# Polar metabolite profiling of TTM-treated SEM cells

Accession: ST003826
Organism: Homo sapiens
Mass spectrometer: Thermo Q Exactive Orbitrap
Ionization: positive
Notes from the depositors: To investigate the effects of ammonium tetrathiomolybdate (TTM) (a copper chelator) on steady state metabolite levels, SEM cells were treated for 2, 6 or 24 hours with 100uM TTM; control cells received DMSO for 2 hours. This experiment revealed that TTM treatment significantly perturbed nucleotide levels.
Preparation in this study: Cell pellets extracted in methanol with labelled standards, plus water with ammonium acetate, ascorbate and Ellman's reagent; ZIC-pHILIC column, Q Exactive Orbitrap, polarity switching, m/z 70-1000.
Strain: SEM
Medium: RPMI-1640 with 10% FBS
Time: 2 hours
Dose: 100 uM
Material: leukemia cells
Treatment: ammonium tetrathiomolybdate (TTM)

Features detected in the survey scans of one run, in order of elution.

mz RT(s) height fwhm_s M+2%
526.433 266 1.2e5 26 -
86.060 266 1.2e5 16 -
253.083 266 1.2e5 10 -
277.201 266 1.2e5 18 -
89.997 267 6.4e5 30 -
154.087 267 9.2e4 11 -
188.112 268 1.9e5 25 -
108.045 268 1.7e5 39 -
155.107 268 1.7e5 13 -
117.066 268 1.5e5 13 -
185.086 270 2.4e5 14 -
216.099 270 1.3e5 9 -
110.060 270 1.0e5 16 -
221.093 271 9.8e5 28 -
182.045 271 4.1e5 48 -
136.064 271 2.3e5 17 -
259.129 271 1.0e5 8 -
351.011 271 8.7e4 9 -
124.087 272 3.9e5 23 -
193.061 272 1.0e5 7 -
181.098 272 8.6e4 14 -
414.030 273 5.6e5 29 -
114.075 273 5.6e5 12 -
111.081 273 5.0e5 23 -
103.054 273 2.5e5 22 -
395.996 273 2.1e5 144 -
205.091 273 1.6e5 22 -
206.045 273 1.6e5 39 -
468.390 273 1.2e5 8 -
306.119 273 8.3e4 11 -
414.036 274 8.4e5 56 -
233.093 274 3.4e5 18 -
158.090 274 2.0e5 12 -
176.122 274 1.2e5 13 -
325.103 274 1.0e5 15 -
170.118 274 9.3e4 12 -
152.108 275 1.7e5 14 -
199.117 275 1.2e5 15 -
90.218 275 9.7e4 48 -
266.066 275 9.3e4 9 -
128.102 276 8.0e5 17 -
90.107 276 1.6e5 71 -
118.065 278 2.5e5 23 -
140.080 278 1.8e5 21 -
830.908 278 1.1e5 12 -
114.068 278 8.5e4 10 -
233.114 279 1.5e5 45 -
245.096 279 1.2e5 9 -
80.050 279 9.1e4 18 -
154.045 279 9.1e4 22 -
168.158 279 8.3e4 7 -
89.996 280 5.6e5 21 -
90.109 280 2.2e5 51 -
201.059 280 1.0e5 14 -
366.076 280 9.0e4 13 -
220.113 280 8.5e4 10 -
379.973 281 3.7e5 51 -
380.338 281 1.0e5 32 -
157.134 281 8.4e4 13 -
282.280 282 8.6e4 13 -
201.100 283 1.4e5 6 -
213.124 283 1.2e5 10 -
683.023 283 1.2e5 13 -
150.027 283 9.2e4 17 -
746.607 283 8.7e4 9 -
152.082 285 3.1e5 17 -
396.981 285 2.6e5 31 -
194.093 285 1.7e5 32 -
201.078 286 3.5e5 37 -
202.085 286 3.3e5 49 -
90.092 286 1.0e5 6 -
201.080 287 2.9e5 10 -
253.083 287 1.0e5 6 -
414.044 288 3.3e5 30 -
247.082 288 9.4e4 10 -
103.501 289 1.9e5 51 -
383.219 289 1.1e5 16 -
159.150 289 8.9e4 6 -
331.003 290 8.9e4 8 -
418.010 291 3.0e5 8 -
417.998 293 2.4e5 44 -
190.050 293 1.3e5 46 -
208.061 293 1.1e5 5 -
290.088 294 3.2e5 41 -
403.006 294 2.7e5 8 -
380.966 294 2.4e5 43 -
289.104 294 1.9e5 22 -
244.082 295 9.7e5 43 -
154.050 295 8.0e5 24 -
240.087 295 7.1e5 16 -
199.072 295 7.0e5 13 -
272.077 295 5.5e5 45 -
207.077 295 3.9e5 29 -
226.132 295 3.2e5 7 -
237.088 295 3.1e5 15 -
315.119 295 3.0e5 16 -
331.114 295 2.9e5 14 -
199.984 295 2.5e5 8 -
226.083 295 2.3e5 8 -
398.066 295 2.0e5 7 -
